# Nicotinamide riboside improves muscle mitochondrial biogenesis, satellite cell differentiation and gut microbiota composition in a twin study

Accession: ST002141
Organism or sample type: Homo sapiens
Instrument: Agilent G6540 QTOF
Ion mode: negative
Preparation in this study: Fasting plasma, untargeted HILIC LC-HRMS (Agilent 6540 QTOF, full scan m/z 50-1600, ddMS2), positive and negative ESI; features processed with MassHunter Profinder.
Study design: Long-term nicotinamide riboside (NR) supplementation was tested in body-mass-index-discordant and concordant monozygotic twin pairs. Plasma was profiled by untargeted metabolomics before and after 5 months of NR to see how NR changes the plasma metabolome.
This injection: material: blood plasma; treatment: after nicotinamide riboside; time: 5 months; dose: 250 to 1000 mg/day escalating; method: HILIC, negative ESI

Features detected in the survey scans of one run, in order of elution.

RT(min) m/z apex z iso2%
5.70 807.008 8.3e2 - -
5.71 456.992 9.5e2 - -
5.72 452.997 1.2e3 - -
5.72 414.999 1.0e3 - -
5.72 340.999 9.2e2 - -
5.72 437.004 8.9e2 - -
5.73 470.996 9.9e2 - -
5.73 226.994 9.5e2 - -
5.73 350.996 8.9e2 - -
5.73 594.999 8.2e2 - -
5.74 472.997 9.4e2 - -
5.74 548.999 9.1e2 - -
5.74 446.999 8.7e2 - -
5.74 332.999 8.5e2 - -
5.75 462.996 1.1e3 - -
5.75 570.996 1.0e3 - -
5.75 568.997 8.7e2 - -
5.75 464.999 8.6e2 - -
5.75 312.990 8.2e2 - -
5.76 356.995 1.1e3 - -
5.76 494.991 1.0e3 - -
5.76 582.992 9.1e2 - -
5.76 599.005 8.5e2 - -
5.76 534.996 8.3e2 - -
5.77 538.997 9.5e2 - -
5.77 448.992 9.4e2 - -
5.77 388.996 9.1e2 - -
5.78 564.993 9.7e2 - -
5.78 404.992 9.4e2 - -
5.78 373.001 9.2e2 - -
5.78 444.987 8.5e2 - -
5.80 276.993 1.3e3 - -
5.80 694.996 1.1e3 - -
5.80 259.000 1.0e3 - -
5.80 522.997 9.4e2 - -
5.80 581.001 9.3e2 - -
5.80 491.000 9.2e2 - -
5.80 497.002 9.2e2 - -
5.80 615.003 9.1e2 - -
5.80 306.997 9.1e2 - -
5.80 192.990 9.0e2 - -
5.80 419.000 9.0e2 - -
5.80 398.998 9.0e2 - -
5.80 284.997 8.9e2 - -
5.80 555.003 8.7e2 - -
5.80 505.003 8.6e2 - -
5.80 661.006 8.5e2 - -
5.80 622.992 8.3e2 - -
5.80 560.996 8.2e2 - -
5.81 468.993 1.1e3 - -
5.81 338.999 1.1e3 - -
5.81 304.994 1.0e3 - -
5.81 488.998 9.7e2 - -
5.81 180.988 9.6e2 - -
5.81 482.998 9.6e2 - -
5.81 550.996 9.6e2 - -
5.81 552.997 9.5e2 - -
5.81 869.011 9.1e2 - -
5.81 579.001 8.8e2 - -
5.81 622.999 8.6e2 - -
5.82 452.999 1.3e3 - -
5.82 226.993 1.0e3 - -
5.82 602.999 9.4e2 - -
5.82 492.995 8.7e2 - -
5.82 621.004 8.4e2 - -
5.82 132.868 8.2e2 - -
5.82 540.993 8.2e2 - -
5.83 334.994 1.1e3 - -
5.83 400.995 9.7e2 - -
5.83 518.996 9.6e2 - -
5.83 763.003 9.6e2 - -
5.83 402.997 8.6e2 - -
5.84 314.992 1.0e3 - -
5.84 467.000 9.3e2 - -
5.85 496.988 8.9e2 - -
5.85 464.994 8.4e2 - -
5.86 749.004 1.1e3 - -
5.86 456.998 9.6e2 - -
5.86 436.988 9.1e2 - -
5.86 487.000 8.9e2 - -
5.87 533.001 1.0e3 - -
5.87 566.999 1.0e3 - -
5.87 406.993 9.7e2 - -
5.87 400.991 9.2e2 - -
5.87 332.998 8.9e2 - -
5.87 396.993 8.6e2 - -
5.88 620.997 9.1e2 - -
5.89 382.999 1.0e3 - -
5.90 444.993 9.6e2 - -
5.90 304.991 8.9e2 - -
5.91 318.987 9.9e2 - -
5.91 687.003 9.0e2 - -
5.91 665.009 8.7e2 - -
5.92 422.999 9.7e2 - -
5.92 418.993 9.0e2 - -
5.92 384.995 8.4e2 - -
5.92 589.003 8.3e2 - -
5.93 480.998 1.0e3 - -
5.93 288.994 1.0e3 - -
5.93 697.007 8.8e2 - -
5.93 388.995 8.5e2 - -
5.93 291.003 8.2e2 - -
5.94 268.987 1.2e3 - -
5.94 424.997 9.4e2 - -
5.94 344.986 9.2e2 - -
5.94 280.986 9.1e2 - -
5.94 619.011 9.1e2 - -
5.94 292.988 8.7e2 - -
5.94 342.990 8.4e2 - -
5.95 648.993 9.7e2 - -
5.95 435.001 9.7e2 - -
5.95 432.997 9.2e2 - -
5.95 753.005 9.0e2 - -
5.95 584.997 8.8e2 - -
5.95 543.000 8.4e2 - -
5.95 654.995 8.3e2 - -
5.96 731.010 1.0e3 - -
5.96 611.007 8.8e2 - -
5.97 355.003 1.3e3 - -
5.97 582.998 9.6e2 - -
5.97 372.992 9.4e2 - -
5.97 643.003 8.3e2 - -
5.98 508.995 8.5e2 - -
5.99 458.992 9.1e2 - -
6.00 362.988 8.6e2 - -
6.00 476.994 8.6e2 - -
6.01 376.994 8.4e2 - -
6.01 474.992 8.3e2 - -
6.01 442.992 8.2e2 - -
6.02 302.990 9.9e2 - -
6.02 627.002 8.6e2 - -
6.03 694.999 9.1e2 - -
6.04 344.989 9.3e2 - -
6.05 426.988 1.0e3 - -
6.05 528.991 9.7e2 - -
6.05 334.997 9.6e2 - -
6.05 704.998 8.2e2 - -
6.06 312.992 9.2e2 - -
6.06 394.991 8.9e2 - -
6.07 459.001 9.1e2 - -
6.08 504.997 1.0e3 - -
6.08 538.998 9.0e2 - -
6.08 542.995 8.9e2 - -
6.10 418.996 9.5e2 - -
6.10 689.002 8.5e2 - -
6.11 506.995 9.2e2 - -
6.11 316.988 8.9e2 - -
6.11 581.000 8.8e2 - -
6.11 629.000 8.2e2 - -
6.12 256.987 8.7e2 - -
6.13 248.961 9.7e2 - -
6.13 721.002 9.2e2 - -
6.13 564.997 8.5e2 - -
6.14 280.986 8.6e2 - -
6.14 486.991 8.5e2 - -
6.15 534.994 8.8e2 - -
6.16 406.994 9.0e2 - -
6.16 340.993 8.8e2 - -
6.16 532.992 8.4e2 - -
6.17 344.983 1.2e3 - -
6.17 228.992 8.9e2 - -
6.17 587.003 8.6e2 - -
6.17 524.993 8.4e2 - -
6.18 537.000 1.0e3 - -
6.18 382.998 9.1e2 - -
6.19 434.994 1.0e3 - -
6.20 244.985 1.1e3 - -
6.20 555.003 8.8e2 - -
6.20 647.000 8.4e2 - -
6.21 344.989 9.2e2 - -
6.22 601.000 1.0e3 - -
6.22 482.997 1.0e3 - -
6.22 566.996 9.2e2 - -
6.23 130.992 9.9e2 - -
6.23 438.999 8.9e2 - -
6.24 350.994 1.2e3 - -
6.24 314.988 9.9e2 - -
6.24 186.104 9.6e2 - -
6.24 486.999 9.4e2 - -
6.25 338.995 1.1e3 - -
6.25 281.036 1.1e3 - -
6.25 300.994 9.8e2 - -
6.25 372.998 9.7e2 - -
6.25 500.996 9.2e2 - -
6.25 292.990 8.8e2 - -
6.25 496.999 8.7e2 - -
6.25 713.006 8.2e2 - -
6.26 358.996 1.3e3 - -
6.26 284.998 1.1e3 - -
6.26 455.000 1.1e3 - -
6.26 350.989 1.0e3 - -
6.26 450.995 1.0e3 - -
6.26 332.999 9.0e2 - -
6.26 754.996 9.0e2 - -
6.26 546.999 8.7e2 - -
6.26 431.003 8.6e2 - -
6.26 537.002 8.6e2 - -
6.26 448.998 8.4e2 - -
6.26 570.996 8.3e2 - -
6.26 290.990 8.3e2 - -
6.26 807.000 8.3e2 - -
6.27 381.101 1.2e3 - -
6.27 230.986 1.2e3 - -
6.27 452.996 1.1e3 - -
6.27 416.997 9.8e2 - -
6.27 673.001 9.3e2 - -
6.27 462.999 9.2e2 - -
6.27 630.997 9.0e2 - -
6.27 510.993 8.4e2 - -
6.27 592.994 8.3e2 - -
6.28 268.988 1.3e3 - -
6.28 518.998 1.1e3 - -
6.28 587.008 9.6e2 - -
6.28 394.990 9.5e2 - -
6.28 386.991 9.3e2 - -
6.28 520.994 8.8e2 - -
6.28 562.999 8.5e2 - -
6.28 444.989 8.5e2 - -
6.28 613.003 8.3e2 - -
6.28 531.000 8.2e2 - -
6.29 382.996 9.6e2 - -
6.29 470.997 9.0e2 - -
6.30 370.995 9.8e2 - -
6.30 560.997 9.1e2 - -
6.30 468.993 9.1e2 - -
6.30 572.999 9.0e2 - -
6.30 555.003 8.5e2 - -
6.32 400.995 1.1e3 - -
6.32 465.000 9.2e2 - -
6.32 544.991 8.3e2 - -
6.34 341.004 9.3e2 - -
6.34 677.004 8.5e2 - -
6.34 587.000 8.2e2 - -
6.35 524.996 8.6e2 - -
6.35 436.995 8.5e2 - -
6.35 527.004 8.2e2 - -
6.36 300.997 9.2e2 - -
6.37 131.046 1.0e3 - -
6.37 398.998 8.3e2 - -
6.37 680.999 8.2e2 - -
6.38 1057.999 1.0e3 - -
6.38 384.992 1.0e3 - -
6.38 472.995 9.6e2 - -
6.38 346.993 8.5e2 - -
6.39 352.992 1.0e3 - -
6.39 638.996 9.4e2 - -
6.39 424.995 8.6e2 - -
6.39 94.995 8.4e2 - -
6.39 300.006 8.2e2 - -
6.40 368.985 1.1e3 - -
6.40 338.991 9.7e2 - -
6.40 554.996 9.4e2 - -
6.40 507.004 9.2e2 - -
6.40 1381.026 8.9e2 1 -
6.40 343.000 8.8e2 - -
6.40 783.001 8.3e2 - -
6.41 687.003 9.9e2 1 -
6.41 250.996 9.0e2 - -
6.41 1034.001 8.6e2 - -
6.42 710.999 1.0e3 - -
6.42 322.996 8.6e2 - -
6.42 594.995 8.3e2 - -
6.43 498.999 1.1e3 - -
6.43 1405.012 9.9e2 - -
6.43 302.990 9.1e2 - -
6.44 360.994 9.3e2 - -
6.44 300.004 9.1e2 - -
6.44 452.995 8.9e2 - -
6.45 378.992 9.6e2 - -
6.45 396.991 9.1e2 - -
6.46 384.998 9.4e2 - -
6.46 392.996 9.3e2 - -
6.46 1057.003 8.8e2 - -
6.46 788.998 8.7e2 - -
6.47 711.988 1.2e3 - -
6.47 714.998 1.1e3 - -
6.49 284.999 8.3e2 - -
6.49 1080.990 8.2e2 - -
6.49 474.991 8.2e2 - -
6.50 866.108 9.4e2 - -
6.50 394.990 9.1e2 - -
6.50 584.999 9.1e2 - -
6.50 642.998 8.9e2 - -
6.50 468.995 8.8e2 - -
6.50 669.001 8.8e2 - -
6.50 476.999 8.5e2 - -
6.50 494.998 8.3e2 - -
6.51 254.986 1.2e3 - -
6.51 734.990 9.9e2 - -
6.51 549.000 9.0e2 - -
6.51 456.995 8.9e2 - -
6.51 567.002 8.7e2 - -
6.51 278.992 8.2e2 - -
6.52 314.993 1.0e3 - -
6.52 551.000 9.3e2 - -
6.52 649.004 8.2e2 - -
6.53 434.990 1.2e3 - -
6.53 372.991 8.4e2 - -
6.55 516.997 9.6e2 - -
6.56 488.996 1.1e3 - -
6.56 406.994 8.6e2 - -
6.57 300.993 9.8e2 - -
6.57 342.994 9.1e2 - -
6.57 316.987 8.4e2 - -
6.58 515.004 8.9e2 - -
6.58 605.001 8.3e2 - -
6.58 700.999 8.2e2 - -
6.59 372.995 8.4e2 - -
6.60 424.990 9.8e2 - -
6.60 340.999 9.7e2 - -
6.60 420.997 8.3e2 - -
6.60 538.996 8.2e2 - -
6.61 456.988 9.4e2 - -
6.61 208.985 8.3e2 - -
6.62 294.984 1.1e3 - -
6.62 484.992 8.7e2 - -
6.64 422.993 9.2e2 - -
6.64 699.006 8.4e2 - -
6.64 478.994 8.3e2 - -
6.64 482.996 8.2e2 - -
6.65 466.996 1.1e3 - -
6.65 522.995 8.9e2 - -
6.66 386.991 8.8e2 - -
6.67 368.982 8.8e2 - -
6.67 655.000 8.3e2 - -
6.68 292.987 8.2e2 - -
6.69 404.999 9.1e2 - -
6.69 504.998 8.8e2 - -
6.69 396.992 8.6e2 - -
6.70 428.998 8.3e2 - -
6.70 763.005 8.2e2 - -
6.71 376.987 1.2e3 - -
6.71 368.993 1.0e3 - -
6.71 422.984 9.2e2 - -
6.71 658.998 8.2e2 - -
6.72 276.995 1.2e3 - -
6.72 434.997 1.1e3 - -
6.72 314.990 9.2e2 - -
6.72 394.990 8.9e2 - -
6.72 600.993 8.4e2 - -
6.73 334.994 1.0e3 - -
6.74 318.988 1.0e3 - -
6.74 432.998 8.7e2 - -
6.75 572.997 9.4e2 - -
6.75 516.994 9.0e2 - -
6.75 494.992 8.4e2 - -
6.76 294.986 1.2e3 - -
6.76 374.990 1.2e3 - -
6.76 630.999 8.8e2 - -
6.76 430.992 8.8e2 - -
6.77 472.998 8.9e2 - -
6.77 588.998 8.2e2 - -
6.78 605.001 9.3e2 - -
6.78 681.000 9.0e2 - -
6.78 426.984 8.8e2 - -
6.78 514.993 8.3e2 - -
6.79 338.993 9.1e2 - -
6.79 434.990 8.8e2 - -
6.79 442.998 8.5e2 - -
6.80 230.989 1.1e3 - -
6.80 428.997 8.3e2 - -
6.80 692.999 8.2e2 - -
6.81 256.984 1.0e3 - -
6.81 488.993 8.9e2 - -
6.81 296.998 8.6e2 - -
6.81 456.990 8.5e2 - -
6.81 737.001 8.2e2 - -
6.82 439.000 9.1e2 - -
6.82 724.998 8.8e2 - -
6.82 446.993 8.2e2 - -
6.83 550.995 1.1e3 - -
6.83 318.984 9.3e2 - -
6.83 480.994 9.1e2 - -
6.84 388.996 8.5e2 - -
6.84 606.996 8.2e2 - -
6.84 496.994 8.2e2 - -
6.85 300.994 1.1e3 - -
6.85 474.995 1.0e3 - -
6.85 376.987 1.0e3 - -
6.85 532.997 8.3e2 - -
6.86 420.996 9.2e2 - -
6.86 500.991 8.8e2 - -
6.86 515.000 8.7e2 - -
6.86 548.992 8.7e2 - -
6.86 470.997 8.6e2 - -
6.87 246.989 9.8e2 - -
6.87 350.994 9.8e2 - -
6.87 490.994 9.1e2 - -
6.87 384.991 9.0e2 - -
6.87 464.999 8.3e2 - -
6.87 468.992 8.3e2 - -
6.87 576.996 8.3e2 - -
6.89 504.997 9.7e2 - -
6.90 436.995 9.7e2 - -
6.90 529.000 8.4e2 - -
6.91 540.995 9.2e2 - -
6.91 368.996 8.8e2 - -
6.92 416.997 9.7e2 - -
6.92 434.995 9.5e2 - -
6.92 423.000 9.5e2 - -
